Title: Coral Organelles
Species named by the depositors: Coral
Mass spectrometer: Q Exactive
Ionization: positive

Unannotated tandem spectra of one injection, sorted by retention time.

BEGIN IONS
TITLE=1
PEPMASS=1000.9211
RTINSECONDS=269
120.078 16
183.151 9
191.110 7
211.143 9
213.086 8
375.210 8
944.399 8
948.625 9
985.659 10
986.160 7
986.932 8
989.662 16
989.917 18
990.117 8
990.211 7
996.410 15
996.672 50
996.917 100
997.075 13
997.177 98
997.434 52
997.564 7
997.675 53
997.924 35
998.168 28
998.426 12
998.666 8
1000.917 91
END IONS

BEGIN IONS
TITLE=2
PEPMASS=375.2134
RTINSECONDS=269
105.070 10
117.056 3
119.087 8
121.098 4
143.084 5
152.075 4
160.097 5
161.093 6
179.034 4
183.084 5
191.067 4
195.035 5
195.116 3
215.087 4
217.051 4
221.130 4
222.070 3
223.044 3
231.148 4
241.072 4
250.120 4
257.075 5
265.107 4
312.186 4
356.180 5
371.147 4
373.201 4
375.213 100
END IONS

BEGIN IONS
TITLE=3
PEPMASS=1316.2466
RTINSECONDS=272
212.131 1
267.136 1
308.199 1
375.212 1
376.231 1
622.413 1
763.472 2
865.597 1
1018.889 1
1124.084 1
1205.675 1
1219.834 1
1236.619 1
1251.837 1
1276.880 1
1277.245 1
1278.202 1
1289.449 1
1292.651 1
1309.891 1
1310.680 1
1313.887 1
1313.945 1
1314.124 1
1314.661 1
1316.244 100
END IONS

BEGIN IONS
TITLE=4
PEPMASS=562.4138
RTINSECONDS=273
120.081 3
158.093 2
244.208 4
268.205 49
269.210 12
295.215 14
296.213 6
373.265 2
374.265 2
560.404 7
562.416 100
END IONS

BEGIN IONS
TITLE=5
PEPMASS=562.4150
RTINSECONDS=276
106.066 2
130.067 3
132.077 2
144.078 2
202.163 2
229.964 2
244.206 3
268.205 42
269.207 10
295.216 21
296.221 4
373.257 2
560.392 3
562.416 100
END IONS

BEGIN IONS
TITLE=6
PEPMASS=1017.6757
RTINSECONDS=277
120.081 6
183.153 7
211.143 5
308.199 4
318.307 5
380.247 6
950.951 4
956.642 4
960.626 4
960.907 4
961.403 5
961.634 4
961.897 4
965.131 6
985.173 5
988.899 4
989.427 7
1002.431 4
1007.440 4
1013.158 6
1013.429 7
1013.685 14
1013.930 13
1014.201 9
1014.445 11
1014.683 7
1015.191 4
1017.677 100
END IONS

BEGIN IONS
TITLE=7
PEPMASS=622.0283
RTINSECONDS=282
269.935 1
287.944 1
289.943 1
290.927 1
329.956 1
331.953 2
333.950 1
351.960 1
393.971 3
395.963 1
413.975 2
415.972 2
455.987 3
457.982 1
475.994 4
477.989 6
478.986 1
540.006 16
541.008 2
558.017 5
622.029 100
END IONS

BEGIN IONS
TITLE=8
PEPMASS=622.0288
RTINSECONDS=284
269.935 1
289.942 1
290.928 1
331.953 2
333.951 1
351.959 1
353.953 1
373.965 1
393.969 4
395.965 1
413.975 3
415.971 3
455.986 3
457.982 1
475.991 4
477.989 6
478.987 1
540.006 16
541.011 2
558.016 6
622.029 100
END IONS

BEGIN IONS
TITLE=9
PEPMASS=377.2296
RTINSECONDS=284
105.052 5
106.915 7
107.057 5
107.087 10
111.042 6
117.068 14
121.064 6
134.060 6
142.163 9
143.085 8
151.988 6
155.090 5
168.084 5
169.102 7
179.061 7
179.080 7
203.149 5
210.091 7
214.978 6
254.083 5
258.187 5
276.171 7
277.216 5
306.802 5
357.178 7
360.227 6
375.214 18
377.226 100
END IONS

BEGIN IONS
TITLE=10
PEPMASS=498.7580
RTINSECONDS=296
110.071 44
115.084 8
120.079 13
130.066 12
141.101 11
157.075 17
166.059 25
203.081 66
207.125 50
235.118 100
236.119 14
257.142 26
269.103 14
270.155 7
272.179 18
285.132 28
286.127 8
298.133 9
300.165 12
313.138 8
316.176 8
327.119 9
330.186 11
348.156 9
348.196 9
372.129 10
382.183 17
428.218 8
END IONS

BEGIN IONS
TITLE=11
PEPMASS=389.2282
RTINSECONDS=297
98.075 6
105.073 10
107.087 10
119.083 6
122.027 5
137.051 5
137.075 6
141.055 5
151.060 5
155.087 6
173.135 5
179.077 5
205.037 7
231.185 5
235.096 5
249.108 12
256.118 5
277.198 5
285.962 7
295.220 11
305.032 5
305.205 5
322.146 5
344.056 5
359.217 6
359.268 6
387.189 7
389.228 100
END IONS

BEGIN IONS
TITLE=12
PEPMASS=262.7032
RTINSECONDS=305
95.087 11
105.035 13
106.061 11
107.074 19
120.087 10
132.074 9
133.064 10
134.100 12
143.085 9
148.096 11
149.054 10
155.954 12
172.114 10
177.096 9
180.975 9
182.938 11
184.940 11
202.117 11
204.170 12
207.033 12
208.035 9
223.058 10
225.040 40
226.040 11
230.189 100
231.193 33
244.202 22
261.115 12
END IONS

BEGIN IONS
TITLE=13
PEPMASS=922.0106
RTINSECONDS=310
105.070 5
269.126 4
294.035 5
373.169 5
384.196 4
437.351 4
455.091 4
466.210 4
484.259 5
565.959 4
568.762 4
597.285 5
600.430 4
701.404 6
761.964 4
769.569 4
789.997 8
795.819 4
858.146 5
922.016 100
END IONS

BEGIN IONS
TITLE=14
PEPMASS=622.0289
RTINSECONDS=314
269.935 1
287.946 1
289.944 1
290.927 1
291.938 1
331.952 2
333.947 1
351.958 2
353.956 1
393.968 4
395.965 1
413.975 2
415.970 3
455.987 4
457.985 1
475.991 4
477.987 6
478.982 1
540.005 17
541.010 2
558.015 6
622.026 100
END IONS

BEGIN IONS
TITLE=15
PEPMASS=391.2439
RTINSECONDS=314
105.067 3
109.100 3
120.080 12
132.078 3
135.121 3
141.046 3
143.083 5
157.095 3
161.106 3
166.077 4
179.024 3
179.070 5
180.063 4
190.094 3
191.104 4
199.142 7
201.090 5
214.078 3
215.098 5
219.012 3
270.051 3
270.078 3
285.180 4
287.116 4
299.062 4
326.175 5
357.201 4
391.241 100
END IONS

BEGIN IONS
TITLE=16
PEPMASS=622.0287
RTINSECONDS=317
269.936 1
287.947 1
289.944 1
290.926 1
329.956 1
331.953 2
333.947 1
351.959 1
353.952 1
373.961 1
391.975 1
393.968 4
395.967 1
413.976 2
415.971 2
455.987 3
457.979 1
475.992 4
477.989 7
478.985 1
540.005 15
541.011 2
558.017 5
559.021 1
622.028 100
END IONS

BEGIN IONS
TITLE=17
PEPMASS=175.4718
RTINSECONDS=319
105.072 7
106.068 100
107.070 15
115.058 9
117.059 9
118.069 17
119.073 11
120.082 37
126.084 7
129.072 7
130.064 43
132.083 96
133.087 31
134.099 9
143.075 8
146.098 14
146.126 5
147.106 13
148.088 7
148.115 22
153.076 6
155.978 6
158.100 5
160.115 12
162.121 8
168.097 8
168.129 17
169.138 6
END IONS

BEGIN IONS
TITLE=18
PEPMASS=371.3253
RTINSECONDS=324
100.960 4
107.087 5
111.127 4
125.137 6
133.069 5
151.031 6
165.124 4
185.009 4
189.119 4
193.013 4
193.057 4
197.022 4
203.061 4
208.094 4
211.207 7
218.041 4
260.052 4
268.262 100
269.266 20
271.092 8
286.079 4
293.128 4
297.175 5
347.149 4
END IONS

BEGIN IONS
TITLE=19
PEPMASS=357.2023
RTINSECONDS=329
107.052 14
109.069 9
111.047 10
127.052 6
131.086 18
135.118 7
154.127 7
159.079 8
159.116 13
165.007 6
166.129 7
169.104 56
170.038 8
170.085 7
177.065 7
186.132 17
210.126 8
215.109 32
221.029 7
232.043 6
232.137 9
233.140 12
235.059 7
235.091 14
235.170 8
248.901 9
292.113 7
357.201 100
END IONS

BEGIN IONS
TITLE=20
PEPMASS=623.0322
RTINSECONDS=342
287.945 5
289.940 7
331.954 10
351.959 7
352.943 4
353.955 5
393.969 24
395.964 4
413.975 12
415.972 17
455.986 22
457.980 7
475.992 22
477.986 35
478.992 5
540.005 100
541.005 12
558.018 32
623.032 98
END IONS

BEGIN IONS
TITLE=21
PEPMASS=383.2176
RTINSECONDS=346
105.065 4
129.068 5
131.088 7
145.098 8
147.076 10
148.004 6
151.111 4
154.983 4
157.073 5
158.098 5
158.993 5
159.051 6
161.095 7
163.076 4
165.048 7
177.068 5
178.011 5
184.098 5
195.107 5
205.080 20
206.082 6
233.111 5
234.877 5
236.923 5
239.027 5
316.977 6
318.139 5
383.218 100
END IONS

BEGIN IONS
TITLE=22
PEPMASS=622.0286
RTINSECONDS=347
125.992 1
269.937 1
287.949 1
289.943 1
290.923 1
291.936 1
309.952 1
329.958 1
331.954 2
333.947 1
351.959 2
353.956 1
373.964 1
393.970 4
395.965 1
413.976 3
415.973 2
416.961 1
455.987 4
457.983 1
475.995 3
477.990 6
478.986 1
540.008 15
541.009 2
558.016 5
622.029 100
END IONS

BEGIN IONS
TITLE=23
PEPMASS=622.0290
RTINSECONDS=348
125.992 1
269.937 1
289.944 1
290.926 1
291.937 1
311.947 1
329.958 1
331.952 2
333.948 1
351.960 2
352.943 1
353.955 1
373.960 1
391.972 1
393.970 4
395.968 1
413.976 3
415.972 2
455.987 3
457.981 1
475.993 3
477.987 6
478.984 1
540.005 15
541.009 2
558.015 5
559.020 1
622.029 100
END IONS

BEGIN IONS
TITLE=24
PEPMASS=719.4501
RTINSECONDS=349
359.218 29
360.221 5
381.199 8
383.218 100
384.220 22
385.230 10
END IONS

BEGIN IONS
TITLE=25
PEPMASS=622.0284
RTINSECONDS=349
245.936 1
269.936 1
289.944 2
290.928 1
329.957 1
331.953 2
351.958 2
353.953 1
373.966 1
391.971 1
393.969 4
395.967 1
411.981 1
413.974 3
415.971 3
455.986 3
456.988 1
457.982 1
475.993 4
477.989 7
478.988 1
540.004 17
541.003 2
558.015 6
622.027 100
END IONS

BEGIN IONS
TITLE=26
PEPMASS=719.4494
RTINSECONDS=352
97.028 20
104.966 8
187.082 7
194.196 5
231.090 6
237.010 44
238.006 8
273.143 8
313.271 15
329.001 6
329.057 8
347.217 19
357.144 9
357.203 7
359.138 8
359.220 69
360.229 14
371.219 67
372.215 6
381.201 11
383.216 56
384.222 7
385.232 100
386.236 14
389.132 8
389.263 16
391.012 18
409.020 15
END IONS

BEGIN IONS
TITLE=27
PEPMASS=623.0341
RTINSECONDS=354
125.991 4
287.946 5
289.941 8
290.927 6
291.937 6
311.944 6
329.957 6
331.952 14
351.958 11
353.951 5
373.962 5
393.970 26
395.967 4
413.973 16
415.970 16
455.985 21
457.980 6
475.992 26
477.988 42
478.982 5
540.005 100
541.006 8
558.016 32
623.033 87
END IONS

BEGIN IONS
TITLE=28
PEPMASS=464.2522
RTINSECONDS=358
328.193 7
428.278 100
429.281 28
464.250 23
END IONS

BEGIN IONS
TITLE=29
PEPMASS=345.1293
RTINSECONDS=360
95.087 6
149.023 100
150.026 12
241.028 4
245.082 11
247.017 4
303.081 83
304.088 17
345.128 21
END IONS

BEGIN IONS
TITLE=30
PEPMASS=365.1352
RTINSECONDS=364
95.048 6
95.088 8
103.049 5
105.075 5
109.027 5
109.099 15
121.099 8
123.039 5
126.020 17
130.070 5
137.057 5
142.075 5
146.110 6
174.068 5
179.142 8
185.035 5
191.140 5
192.145 6
208.065 6
213.094 6
213.159 5
220.974 5
245.147 7
305.199 5
308.029 7
347.262 5
348.264 11
365.139 100
END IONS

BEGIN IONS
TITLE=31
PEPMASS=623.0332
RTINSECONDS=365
125.991 4
269.935 5
289.939 6
311.946 5
329.954 5
331.951 12
333.951 4
351.958 10
353.951 5
373.963 5
393.969 23
395.961 4
413.974 16
415.970 12
455.983 21
457.983 6
475.991 22
477.987 34
478.987 4
540.003 100
541.008 12
558.014 33
623.029 92
END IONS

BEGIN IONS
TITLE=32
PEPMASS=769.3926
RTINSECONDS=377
365.135 100
366.138 21
367.223 60
368.226 13
427.244 15
END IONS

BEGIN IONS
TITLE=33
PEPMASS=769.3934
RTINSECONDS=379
365.136 100
366.137 17
367.222 79
368.227 23
427.242 16
428.249 4
459.201 5
END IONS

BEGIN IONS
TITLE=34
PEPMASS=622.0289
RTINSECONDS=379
289.941 1
290.926 1
291.940 1
311.948 1
329.957 1
331.953 2
333.947 1
349.965 1
351.959 2
352.947 1
391.975 1
393.970 4
395.965 1
413.977 2
415.971 2
455.985 3
457.981 1
475.992 4
477.989 8
478.983 1
540.005 17
541.009 2
558.017 6
622.029 100
END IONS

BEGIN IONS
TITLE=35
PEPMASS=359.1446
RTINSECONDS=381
149.025 12
150.030 3
171.005 1
245.066 2
271.084 1
297.060 2
303.083 24
304.088 3
359.145 100
END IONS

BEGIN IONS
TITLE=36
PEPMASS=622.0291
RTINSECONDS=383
125.991 1
269.937 1
287.945 1
289.938 1
290.925 1
291.938 1
311.948 1
329.958 1
331.951 2
349.962 1
351.960 1
352.944 1
353.955 1
393.970 4
413.975 2
415.974 3
455.987 3
457.981 1
475.991 4
477.988 6
478.988 1
540.005 16
541.007 2
558.017 6
622.029 100
END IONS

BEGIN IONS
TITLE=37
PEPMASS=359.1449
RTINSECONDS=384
100.118 5
103.056 3
107.048 3
111.083 4
121.028 6
124.120 3
149.022 16
160.998 3
163.070 5
173.101 4
177.024 3
195.139 3
199.167 3
203.016 3
204.013 3
245.077 7
245.132 3
274.034 3
275.153 27
278.131 4
293.157 6
301.141 6
302.133 5
303.080 35
304.087 6
310.217 3
343.192 5
359.144 100
END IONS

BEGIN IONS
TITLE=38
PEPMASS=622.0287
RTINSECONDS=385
125.993 1
204.975 1
269.936 1
274.933 1
287.947 1
289.944 2
290.929 1
291.943 1
301.141 1
329.960 1
331.954 2
341.213 1
349.964 1
351.964 2
352.945 1
353.957 1
393.971 4
395.967 1
413.978 2
415.973 3
455.988 4
457.987 1
475.995 4
477.993 7
540.009 16
541.013 2
558.020 6
622.031 100
END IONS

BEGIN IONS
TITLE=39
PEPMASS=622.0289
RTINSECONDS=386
125.992 1
269.934 1
274.931 1
287.946 1
289.940 1
291.935 1
331.949 2
333.947 1
343.214 1
351.958 2
352.945 1
353.950 1
373.961 1
391.971 1
393.965 3
413.971 2
415.967 3
455.980 3
457.977 1
475.988 4
477.984 7
478.983 1
540.001 15
541.007 2
558.009 6
559.009 1
622.022 100
END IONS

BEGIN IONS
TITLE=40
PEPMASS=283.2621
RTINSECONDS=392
97.066 84
107.085 70
109.097 100
115.079 51
125.099 55
135.119 89
140.116 39
146.986 42
149.129 67
153.124 84
155.092 64
160.129 42
162.130 44
178.163 45
194.187 38
195.125 39
265.154 59
END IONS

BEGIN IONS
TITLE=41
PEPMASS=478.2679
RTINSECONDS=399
442.291 100
443.293 25
444.300 4
478.268 18
END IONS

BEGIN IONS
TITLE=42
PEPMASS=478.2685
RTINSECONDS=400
442.290 100
443.294 28
478.271 13
END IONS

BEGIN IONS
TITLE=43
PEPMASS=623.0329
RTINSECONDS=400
204.974 4
287.944 4
289.943 7
290.924 4
329.957 5
331.951 11
333.944 5
349.963 4
351.959 9
352.943 4
387.396 5
393.968 22
405.410 4
413.975 13
415.972 16
455.984 20
457.988 6
475.993 22
477.987 39
478.981 5
540.006 95
541.008 12
558.016 33
559.017 4
623.031 100
END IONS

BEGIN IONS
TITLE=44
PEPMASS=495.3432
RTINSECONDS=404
150.065 6
161.094 3
168.078 38
476.376 2
495.341 100
END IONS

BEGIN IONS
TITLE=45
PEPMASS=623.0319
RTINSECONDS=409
287.943 5
289.941 7
290.928 6
329.959 4
331.951 8
333.951 4
349.964 4
351.959 10
353.955 5
373.964 4
393.969 22
395.966 4
413.977 13
415.970 15
455.987 18
457.981 6
475.993 21
477.989 32
540.005 89
541.011 9
558.016 32
559.034 4
623.032 100
END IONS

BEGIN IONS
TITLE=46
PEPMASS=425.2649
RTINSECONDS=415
95.085 6
97.098 9
98.984 11
107.087 10
109.057 8
111.118 6
113.092 6
119.083 7
123.115 6
132.086 6
133.104 8
136.091 8
146.038 6
155.014 6
157.099 6
167.021 6
187.151 7
195.119 10
197.133 10
226.083 8
231.209 6
235.156 7
266.159 7
331.237 6
346.873 6
367.226 12
414.234 8
425.265 100
END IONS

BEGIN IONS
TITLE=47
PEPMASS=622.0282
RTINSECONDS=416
125.992 1
269.937 1
287.948 1
289.941 2
290.929 1
291.937 1
329.958 1
331.953 2
333.946 1
351.959 2
352.943 1
393.969 4
395.962 1
405.407 1
413.975 3
415.972 3
455.985 4
457.982 1
475.994 5
477.989 7
478.988 1
540.005 19
541.007 2
558.017 6
559.014 1
622.029 100
END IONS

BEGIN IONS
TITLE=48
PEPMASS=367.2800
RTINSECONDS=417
105.046 5
105.071 31
119.083 6
121.070 6
121.099 5
133.100 7
135.110 7
152.937 5
176.085 7
180.140 6
183.003 5
193.097 6
193.121 11
199.152 7
200.109 6
202.122 12
207.153 5
226.125 5
230.116 32
231.124 9
252.142 5
271.106 7
284.175 7
303.190 5
303.231 6
318.010 6
336.235 12
367.280 100
END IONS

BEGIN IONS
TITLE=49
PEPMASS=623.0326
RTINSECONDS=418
125.992 4
269.937 7
287.949 5
289.942 9
291.940 4
329.955 5
331.953 11
351.959 9
353.954 6
373.966 5
393.971 22
413.977 15
415.971 16
455.987 18
457.985 7
475.993 20
477.988 42
478.983 6
540.006 100
541.009 12
558.017 27
559.018 4
623.032 98
END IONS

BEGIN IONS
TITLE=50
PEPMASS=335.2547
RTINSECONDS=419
105.072 6
107.087 12
109.063 5
109.103 9
111.069 6
119.084 7
121.099 5
123.062 7
131.093 8
145.103 8
147.078 6
149.016 11
149.101 6
149.134 22
151.110 100
152.109 8
161.137 10
162.106 6
173.134 7
179.146 34
180.086 6
183.120 7
191.111 7
197.008 7
197.123 6
199.141 6
211.197 6
290.990 6
END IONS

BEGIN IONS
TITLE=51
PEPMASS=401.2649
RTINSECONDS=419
95.084 7
118.952 5
119.028 5
131.933 7
137.046 100
169.005 6
171.113 6
172.116 5
173.140 5
174.130 5
187.151 6
189.125 6
193.016 6
213.120 6
215.109 6
217.083 5
232.076 6
239.184 5
250.043 5
279.968 5
282.852 6
311.293 7
341.174 15
352.360 11
357.105 5
363.292 5
399.235 5
401.264 32
END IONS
